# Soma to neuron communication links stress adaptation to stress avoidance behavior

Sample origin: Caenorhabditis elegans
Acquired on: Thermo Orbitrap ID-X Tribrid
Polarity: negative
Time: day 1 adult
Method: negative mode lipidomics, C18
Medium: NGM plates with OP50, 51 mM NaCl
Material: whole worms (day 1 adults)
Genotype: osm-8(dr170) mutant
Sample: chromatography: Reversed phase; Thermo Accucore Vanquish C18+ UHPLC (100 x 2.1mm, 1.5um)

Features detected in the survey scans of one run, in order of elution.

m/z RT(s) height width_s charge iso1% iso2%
471.2958 1031 4.1e4 12 - - -
710.5927 1032 1.8e5 8 1 73 -
714.5873 1032 1.7e5 8 - - -
443.2471 1032 1.5e5 6 - - -
838.6762 1032 1.2e5 8 - - -
878.8169 1032 1.1e5 8 - - -
1397.1737 1032 1.1e5 6 - - -
900.6682 1032 8.5e4 8 - - -
416.0215 1032 8.2e4 11 - - -
740.6437 1032 7.7e4 9 - - -
481.2287 1032 6.4e4 40 - - -
413.2541 1032 5.6e4 56 - - -
499.3270 1032 4.0e4 35 - - -
805.6162 1034 2.6e5 8 1 65 -
698.5930 1034 2.1e5 9 1 51 -
706.6095 1034 1.8e5 6 - - -
906.8480 1034 1.8e5 8 1 84 -
846.6042 1034 1.6e5 6 - - -
682.5674 1034 1.5e5 8 - - -
297.0471 1034 1.4e5 5 - - -
750.5863 1034 1.3e5 6 - - -
879.8203 1034 1.2e5 6 - - -
665.5834 1034 1.1e5 8 - - -
810.6454 1034 1.1e5 6 - - -
740.6044 1034 9.2e4 6 - - -
712.6092 1034 7.9e4 8 - - -
742.6197 1034 6.0e4 11 - - -
341.1453 1034 4.4e4 17 - - -
717.5671 1035 1.9e5 11 - - -
786.6084 1035 1.8e5 6 - - -
827.5331 1035 1.3e5 6 - - -
752.6403 1035 7.0e4 8 - - -
789.5871 1035 5.5e4 11 - - -
730.5469 1037 2.4e5 14 1 55 -
822.6008 1037 1.1e5 6 - - -
703.5279 1037 5.1e4 9 - - -
690.5802 1038 2.3e5 6 - - -
904.7080 1038 2.0e5 8 1 58 -
814.5862 1038 1.6e5 6 1 73 24
941.6928 1038 1.0e5 6 - - -
408.1508 1038 3.9e4 27 - - -
741.6612 1040 1.2e5 11 - - -
817.6561 1040 8.8e4 9 - - -
441.3217 1040 4.3e4 62 - - -
294.1790 1040 4.2e4 26 - - -
758.6144 1041 2.7e5 6 1 53 -
768.5912 1041 1.7e5 8 1 44 -
1036.6890 1041 9.0e4 9 - - -
397.1863 1041 6.0e4 178 - - -
453.2338 1041 5.8e4 62 - - -
427.3061 1041 5.3e4 56 - - -
397.3321 1041 4.9e4 24 - - -
397.2228 1041 4.7e4 58 - - -
415.3062 1041 4.7e4 9 - - -
305.1240 1041 4.4e4 29 - - -
360.1741 1041 4.2e4 134 - - -
499.2546 1041 4.1e4 23 - - -
589.2862 1041 4.0e4 9 - - -
367.2485 1041 3.7e4 23 - - -
934.6977 1043 2.1e5 6 1 62 -
1000.7355 1043 1.4e5 8 - - -
680.5831 1043 1.3e5 6 - - -
854.5880 1043 1.2e5 9 - - -
972.6432 1043 1.1e5 6 - - -
395.1918 1043 8.8e4 91 - - -
491.2858 1043 6.2e4 70 - - -
545.2965 1043 6.0e4 23 - - -
357.2279 1043 5.9e4 195 - - -
313.2019 1043 5.5e4 195 - - -
399.2749 1043 5.4e4 27 - - -
383.2435 1043 5.4e4 70 - - -
399.1656 1043 5.0e4 183 - - -
441.2491 1043 4.9e4 29 - - -
575.3070 1043 4.8e4 155 - - -
485.2388 1043 4.6e4 53 - - -
441.2855 1043 4.4e4 29 - - -
515.2495 1043 4.3e4 55 - - -
483.3325 1043 3.8e4 9 - - -
297.0968 1043 3.7e4 24 - - -
270.2155 1043 3.7e4 9 - - -
824.5779 1044 2.7e5 8 - - -
667.5516 1044 1.4e5 12 1 44 -
355.2850 1044 6.8e4 90 - - -
463.2545 1044 6.3e4 99 - - -
311.1135 1044 5.4e4 43 - - -
454.1926 1044 5.0e4 146 - - -
418.2159 1044 4.6e4 72 - - -
300.1532 1044 4.4e4 27 - - -
545.2601 1044 4.2e4 27 - - -
427.2697 1044 4.1e4 23 - - -
385.1501 1044 4.0e4 107 - - -
411.3476 1044 4.0e4 18 - - -
415.2698 1044 3.9e4 9 - - -
325.2746 1044 3.9e4 12 - - -
301.2171 1044 3.8e4 27 - - -
409.2076 1044 3.8e4 21 - - -
316.1482 1046 5.4e4 47 - - -
457.2803 1046 5.3e4 162 - - -
487.2185 1046 5.1e4 27 - - -
393.1761 1046 4.3e4 20 - - -
281.1756 1046 4.0e4 20 - - -
355.2486 1046 3.9e4 26 - - -
429.2854 1046 3.8e4 26 - - -
448.2265 1046 3.7e4 15 - - -
340.2935 1046 3.6e4 18 - - -
971.7026 1047 8.8e4 8 1 66 -
359.2435 1047 3.6e4 55 - - -
880.6035 1049 1.3e5 6 - - -
757.6221 1051 2.0e5 8 - - -
760.5853 1051 1.6e5 8 - - -
844.6866 1051 1.3e5 6 - - -
682.5260 1051 5.0e4 9 - - -
551.2706 1051 3.8e4 44 - - -
703.5278 1052 1.1e5 6 - - -
666.6039 1054 1.4e5 5 - - -
1003.7294 1054 5.3e4 8 - - -
314.0098 1054 4.1e4 15 - - -
281.1031 1054 3.6e4 35 - - -
908.5959 1055 1.7e5 8 1 50 -
807.5861 1055 1.1e5 8 - - -
829.5676 1055 8.6e4 8 - - -
289.0928 1055 4.6e4 98 - - -
404.2004 1055 4.3e4 18 - - -
455.2283 1055 4.2e4 27 - - -
376.1690 1055 3.6e4 23 - - -
787.6317 1057 8.0e4 6 - - -
705.5675 1057 7.0e4 6 - - -
888.6685 1058 1.2e5 9 - - -
657.5783 1058 1.1e5 6 - - -
494.2235 1058 5.0e4 56 - - -
366.2704 1058 3.8e4 12 - - -
828.6008 1060 1.5e5 9 - - -
803.5796 1061 2.0e5 14 1 53 -
889.6724 1061 1.3e5 9 1 46 -
687.5886 1061 1.1e5 6 - - -
824.6160 1063 2.3e5 8 1 46 -
868.6037 1063 1.7e5 8 - - -
838.5930 1063 1.5e5 8 1 54 -
624.5925 1063 7.4e4 6 - - -
874.7092 1063 5.3e4 6 - - -
309.2798 1064 4.3e4 29 - - -
258.1062 1064 4.1e4 61 - - -
652.5881 1066 2.7e5 6 - - -
720.5753 1066 2.3e5 8 1 53 -
904.7191 1066 2.1e5 9 - - -
682.5987 1066 1.8e5 8 - - -
782.6506 1066 1.7e5 8 - - -
861.7052 1066 1.1e5 8 1 65 -
299.0060 1066 8.1e4 131 - - -
375.2384 1066 7.1e4 9 - - -
469.2287 1066 6.9e4 33 - - -
257.1756 1066 6.9e4 37 - - -
391.2882 1066 5.4e4 35 - - -
254.2204 1066 4.2e4 30 - - -
565.2863 1066 4.1e4 30 - - -
573.2914 1066 4.0e4 27 - - -
350.1605 1066 3.8e4 46 - - -
367.0382 1066 3.7e4 21 - - -
750.5857 1067 2.2e5 6 1 49 -
804.4480 1067 1.3e5 6 - - -
297.0470 1067 1.0e5 9 - - -
786.5529 1067 7.5e4 8 - - -
726.6249 1067 7.4e4 6 - - -
860.6193 1067 7.2e4 6 - - -
920.8635 1067 7.1e4 6 - - -
367.2850 1067 6.0e4 55 - - -
316.9787 1067 4.7e4 139 - - -
344.1792 1067 4.4e4 15 - - -
806.5542 1067 3.9e4 9 - - -
325.3110 1067 3.7e4 52 - - -
345.1187 1067 3.7e4 29 - - -
283.0285 1069 4.1e4 21 - - -
416.2367 1069 3.7e4 23 - - -
367.2486 1069 3.6e4 14 - - -
696.5413 1070 9.7e4 9 1 49 -
782.6116 1072 2.5e5 6 - - -
873.7054 1072 1.6e5 9 1 52 -
814.6767 1072 1.4e5 6 - - -
813.6191 1072 6.7e4 12 - - -
487.2907 1072 4.3e4 23 - - -
968.7004 1073 2.1e5 6 1 47 -
868.6034 1073 1.7e5 8 1 77 -
889.6719 1073 1.6e5 8 - - -
826.6754 1073 1.6e5 6 1 67 -
840.6082 1073 1.1e5 8 1 54 -
935.7422 1073 1.1e5 8 - - -
437.2388 1073 4.2e4 87 - - -
289.0344 1073 4.1e4 17 - - -
862.6532 1075 1.2e5 6 - - -
667.5510 1075 1.0e5 8 1 44 -
926.7206 1075 4.7e4 6 - - -
376.1690 1075 4.6e4 55 - - -
531.2443 1075 4.4e4 26 - - -
964.7357 1075 4.2e4 6 - - -
482.2234 1075 3.8e4 9 - - -
295.1186 1076 3.8e4 156 - - -
985.7185 1078 9.7e4 8 1 48 -
812.6164 1078 9.4e4 8 - - -
654.5786 1078 8.0e4 6 - - -
902.6845 1078 4.9e4 17 - - -
